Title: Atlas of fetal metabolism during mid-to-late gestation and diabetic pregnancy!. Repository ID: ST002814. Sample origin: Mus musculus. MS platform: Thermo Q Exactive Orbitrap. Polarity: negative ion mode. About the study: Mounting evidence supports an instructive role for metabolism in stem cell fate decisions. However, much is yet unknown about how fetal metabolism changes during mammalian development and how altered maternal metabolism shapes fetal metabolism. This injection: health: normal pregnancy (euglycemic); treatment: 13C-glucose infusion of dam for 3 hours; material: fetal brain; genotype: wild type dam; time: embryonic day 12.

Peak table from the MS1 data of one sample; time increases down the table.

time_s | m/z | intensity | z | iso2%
721 | 316.8894 | 2.4e4 | - | -
721 | 192.9184 | 2.4e4 | - | -
721 | 345.1271 | 2.2e4 | - | -
721 | 138.9091 | 2.1e4 | - | -
721 | 268.0707 | 1.7e4 | - | -
721 | 156.9198 | 1.5e4 | - | -
721 | 312.9016 | 1.4e4 | - | -
721 | 156.9536 | 1.3e4 | - | -
721 | 358.8794 | 1.2e4 | - | -
724 | 122.9662 | 1.7e5 | - | -
724 | 188.9383 | 1.2e5 | - | -
724 | 156.9418 | 9.5e4 | - | -
724 | 140.9642 | 7.6e4 | 1 | 15
724 | 290.8933 | 6.2e4 | 1 | 27
724 | 250.0360 | 6.2e4 | - | -
724 | 204.9122 | 5.4e4 | - | -
724 | 180.9570 | 5.4e4 | 1 | -
724 | 298.9128 | 5.2e4 | - | -
724 | 206.9489 | 4.5e4 | - | -
724 | 224.9148 | 4.3e4 | - | -
724 | 138.9402 | 3.8e4 | - | -
724 | 220.9354 | 3.6e4 | - | -
724 | 246.9292 | 2.9e4 | - | -
724 | 184.9885 | 2.8e4 | - | -
724 | 176.9410 | 2.8e4 | - | -
724 | 290.0286 | 2.5e4 | - | -
724 | 294.9032 | 2.2e4 | - | -
724 | 244.9051 | 2.1e4 | - | -
724 | 310.9015 | 1.7e4 | - | -
724 | 236.9207 | 1.7e4 | - | -
724 | 116.9237 | 1.6e4 | - | -
724 | 272.0181 | 1.5e4 | - | -
724 | 184.9370 | 1.5e4 | - | -
724 | 297.9165 | 1.3e4 | - | -
724 | 258.8910 | 1.3e4 | - | -
724 | 240.8891 | 1.2e4 | - | -
728 | 198.9532 | 7.0e4 | - | -
728 | 140.9768 | 6.6e4 | - | -
728 | 194.9390 | 2.8e4 | - | -
728 | 683.1280 | 1.4e4 | - | -
728 | 200.9409 | 1.4e4 | - | -
728 | 354.8780 | 1.3e4 | - | -
731 | 94.9916 | 1.2e5 | - | -
731 | 184.9668 | 8.9e4 | - | -
731 | 235.9528 | 7.7e4 | - | -
731 | 182.9298 | 3.9e4 | - | -
731 | 112.0026 | 3.2e4 | - | -
731 | 183.9877 | 2.9e4 | - | -
731 | 313.9303 | 1.9e4 | - | -
731 | 194.9511 | 1.9e4 | - | -
735 | 154.9460 | 1.1e5 | - | -
735 | 232.9239 | 9.7e4 | - | -
735 | 173.9564 | 8.8e4 | - | -
735 | 174.9536 | 5.1e4 | - | -
735 | 116.9137 | 2.6e4 | - | -
735 | 94.9690 | 2.2e4 | - | -
735 | 116.9419 | 2.1e4 | - | -
735 | 343.0626 | 2.0e4 | - | -
738 | 185.0895 | 1.5e5 | - | -
738 | 313.1851 | 1.2e5 | - | -
738 | 265.0566 | 1.1e5 | - | -
738 | 203.0876 | 7.6e4 | - | -
738 | 229.0796 | 7.2e4 | - | -
738 | 209.0082 | 6.8e4 | - | -
738 | 115.9192 | 5.2e4 | - | -
738 | 245.0227 | 5.0e4 | - | -
738 | 251.0617 | 4.0e4 | - | -
738 | 285.0373 | 3.8e4 | - | -
738 | 291.0547 | 3.8e4 | - | -
738 | 269.0726 | 3.5e4 | - | -
738 | 287.0384 | 3.2e4 | - | -
738 | 243.0805 | 3.0e4 | - | -
738 | 269.0602 | 1.9e4 | - | -
738 | 334.1409 | 1.7e4 | - | -
738 | 351.0089 | 1.6e4 | - | -
738 | 170.0811 | 1.5e4 | - | -
738 | 356.8970 | 1.4e4 | - | -
738 | 278.9200 | 1.3e4 | - | -
738 | 297.1523 | 1.3e4 | - | -
742 | 94.9916 | 1.2e5 | - | -
742 | 219.0654 | 5.4e4 | - | -
742 | 223.0872 | 3.4e4 | - | -
742 | 184.9345 | 2.8e4 | - | -
742 | 331.1829 | 2.5e4 | - | -
742 | 184.0602 | 2.5e4 | - | -
742 | 233.1022 | 1.9e4 | - | -
742 | 156.0654 | 1.8e4 | - | -
742 | 212.0880 | 1.6e4 | - | -
742 | 345.0595 | 1.5e4 | - | -
742 | 379.0414 | 1.5e4 | - | -
742 | 245.0536 | 1.3e4 | - | -
742 | 351.1823 | 1.2e4 | - | -
742 | 188.0919 | 1.2e4 | - | -
745 | 110.0230 | 1.2e5 | - | -
745 | 195.0322 | 8.2e4 | - | -
745 | 462.0031 | 5.3e4 | - | -
745 | 510.1156 | 3.7e4 | - | -
745 | 483.9841 | 3.1e4 | - | -
745 | 532.1140 | 2.9e4 | - | -
745 | 729.0558 | 2.6e4 | - | -
745 | 296.0074 | 2.6e4 | - | -
745 | 196.0355 | 2.4e4 | - | -
745 | 381.2022 | 2.2e4 | - | -
745 | 575.1126 | 2.0e4 | - | -
745 | 361.1497 | 1.5e4 | - | -
748 | 194.0287 | 2.1e5 | - | -
748 | 111.0073 | 1.7e5 | - | -
748 | 418.0385 | 1.6e5 | 1 | -
748 | 146.0444 | 1.5e5 | - | -
748 | 502.0120 | 1.5e5 | 1 | -
748 | 685.0956 | 1.4e5 | 1 | -
748 | 183.0288 | 1.1e5 | - | -
748 | 325.0783 | 1.0e5 | - | -
748 | 440.0201 | 1.0e5 | 1 | -
748 | 182.8987 | 9.8e4 | - | -
748 | 137.5312 | 9.2e4 | - | -
748 | 172.0602 | 8.2e4 | - | -
748 | 80.0155 | 7.7e4 | - | -
748 | 707.0766 | 6.1e4 | - | -
748 | 488.1357 | 6.0e4 | 1 | -
748 | 196.0603 | 5.9e4 | - | -
748 | 284.0403 | 5.7e4 | - | -
748 | 306.0642 | 5.4e4 | - | -
748 | 173.0078 | 5.3e4 | - | -
748 | 679.0826 | 5.1e4 | - | -
748 | 490.1238 | 4.8e4 | - | -
748 | 380.0278 | 4.5e4 | - | -
748 | 326.0815 | 4.3e4 | 1 | -
748 | 504.1135 | 3.9e4 | - | -
748 | 461.9879 | 3.9e4 | - | -
748 | 185.0274 | 3.7e4 | - | -
748 | 150.5209 | 3.7e4 | - | -
748 | 510.1306 | 3.5e4 | - | -
748 | 161.0313 | 3.5e4 | - | -
748 | 184.8946 | 3.3e4 | - | -
748 | 184.9514 | 3.3e4 | - | -
748 | 129.0276 | 3.2e4 | - | -
748 | 346.0575 | 2.9e4 | - | -
748 | 526.0940 | 2.9e4 | - | -
748 | 112.0107 | 2.8e4 | - | -
748 | 307.0675 | 2.4e4 | - | -
748 | 143.0700 | 2.3e4 | - | -
748 | 783.0694 | 2.1e4 | - | -
748 | 93.0163 | 2.0e4 | - | -
748 | 441.9680 | 1.7e4 | - | -
748 | 113.0141 | 1.6e4 | - | -
748 | 185.0806 | 1.5e4 | - | -
748 | 751.0394 | 1.2e4 | - | -
751 | 128.5259 | 1.8e5 | - | -
751 | 319.9986 | 1.5e5 | - | -
751 | 358.0175 | 1.0e5 | 1 | -
751 | 182.9547 | 9.0e4 | - | -
751 | 531.1486 | 7.7e4 | 1 | -
751 | 320.1296 | 7.1e4 | - | -
751 | 423.0381 | 6.4e4 | - | -
751 | 440.0071 | 5.5e4 | - | -
751 | 553.1314 | 4.8e4 | - | -
751 | 701.0628 | 4.6e4 | - | -
751 | 320.0924 | 4.6e4 | - | -
751 | 302.0657 | 4.1e4 | - | -
751 | 380.0001 | 3.7e4 | - | -
751 | 723.0442 | 3.4e4 | - | -
751 | 362.0301 | 3.3e4 | - | -
751 | 523.9935 | 3.1e4 | - | -
751 | 398.0382 | 3.1e4 | - | -
751 | 501.0161 | 3.0e4 | - | -
751 | 557.9767 | 2.1e4 | - | -
751 | 182.9763 | 2.0e4 | - | -
751 | 457.0189 | 2.0e4 | - | -
751 | 86.0232 | 2.0e4 | - | -
751 | 365.0143 | 1.8e4 | - | -
751 | 579.9893 | 1.7e4 | - | -
751 | 401.9812 | 1.6e4 | - | -
755 | 182.9876 | 8.1e4 | - | -
755 | 358.0081 | 4.8e4 | - | -
755 | 364.0132 | 4.4e4 | - | -
755 | 446.0171 | 3.0e4 | - | -
755 | 535.9945 | 2.3e4 | - | -
755 | 126.0547 | 1.3e4 | - | -
758 | 386.0072 | 5.5e4 | - | -
758 | 385.9947 | 1.7e4 | - | -
758 | 306.1663 | 1.6e4 | - | -
758 | 379.9894 | 1.4e4 | - | -
761 | 94.9916 | 1.5e5 | - | -
761 | 138.9862 | 1.8e4 | - | -
761 | 309.0522 | 1.5e4 | - | -
761 | 194.8327 | 1.4e4 | - | -
761 | 116.9410 | 1.3e4 | - | -
761 | 270.8880 | 1.3e4 | - | -
761 | 176.8942 | 1.2e4 | - | -
765 | 258.9204 | 5.4e4 | - | -
765 | 276.9315 | 5.1e4 | - | -
765 | 350.8597 | 4.4e4 | - | -
765 | 336.8977 | 4.0e4 | 1 | -
765 | 293.1753 | 1.8e4 | - | -
765 | 116.8936 | 1.5e4 | - | -
765 | 99.9243 | 1.3e4 | - | -
768 | 319.0627 | 1.1e5 | - | -
768 | 235.9528 | 7.8e4 | - | -
768 | 516.1556 | 1.9e4 | - | -
